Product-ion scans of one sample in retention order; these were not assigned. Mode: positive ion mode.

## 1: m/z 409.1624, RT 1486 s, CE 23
large [> 50 %]: 409.161
medium [15–50 %]: 242.038 / 270.893 / 107.864 / 167.822 / 283.781 / 101.912 / 241.770

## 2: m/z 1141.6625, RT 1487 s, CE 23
large [> 50 %]: 202.089 / 202.066 / 454.378 / 481.320 / 202.192 / 325.748

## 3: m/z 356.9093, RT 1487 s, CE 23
large [> 50 %]: 91.057 / 68.934 / 304.364 / 60.980 / 54.056

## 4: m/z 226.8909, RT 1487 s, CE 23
large [> 50 %]: 122.039 / 90.977 / 187.064 / 205.908

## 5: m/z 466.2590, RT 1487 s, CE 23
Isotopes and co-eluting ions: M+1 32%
large [> 50 %]: 58.946 / 219.903 / 129.024 / 55.939 / 108.996 / 90.100 / 121.952

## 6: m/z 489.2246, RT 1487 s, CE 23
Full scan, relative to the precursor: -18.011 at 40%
large [> 50 %]: 489.225
small [≤ 15 %]: 122.378 / 90.652 / 115.971 / 72.467 / 352.598 / 60.811 / 175.788 / 100.574 / 68.478

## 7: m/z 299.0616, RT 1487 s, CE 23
large [> 50 %]: 299.063 / 120.894 / 124.120 / 256.962 / 273.948 / 76.905 / 87.028 / 51.034 / 281.052 / 109.864

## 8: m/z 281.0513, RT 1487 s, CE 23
large [> 50 %]: 281.051 / 81.010 / 88.991 / 242.165 / 110.969
medium [15–50 %]: 214.198 / 148.988 / 165.001

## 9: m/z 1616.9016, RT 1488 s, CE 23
large [> 50 %]: 309.052 / 1589.451 / 901.750 / 551.434 / 813.636 / 204.695 / 193.139 / 241.370 / 272.375

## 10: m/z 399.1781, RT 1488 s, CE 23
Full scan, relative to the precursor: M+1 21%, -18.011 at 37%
large [> 50 %]: 399.178
small [≤ 15 %]: 51.982 / 370.069 / 316.671

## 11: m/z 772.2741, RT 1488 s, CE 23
large [> 50 %]: 202.066 / 511.554 / 527.321 / 189.777 / 248.271 / 333.056 / 550.508 / 645.464 / 540.806

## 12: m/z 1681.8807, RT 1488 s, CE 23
large [> 50 %]: 1282.011 / 152.371 / 1367.043 / 1434.854 / 275.279 / 641.914

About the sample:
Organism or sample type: Homo sapiens
Instrument: Thermo Orbitrap Exploris 240
Sample: strain: HFF-hTERT fibroblasts; time: 72 hours post infection; material: cultured fibroblast cells; treatment: HCMV infection (TB40/E-GFP)
Dataset: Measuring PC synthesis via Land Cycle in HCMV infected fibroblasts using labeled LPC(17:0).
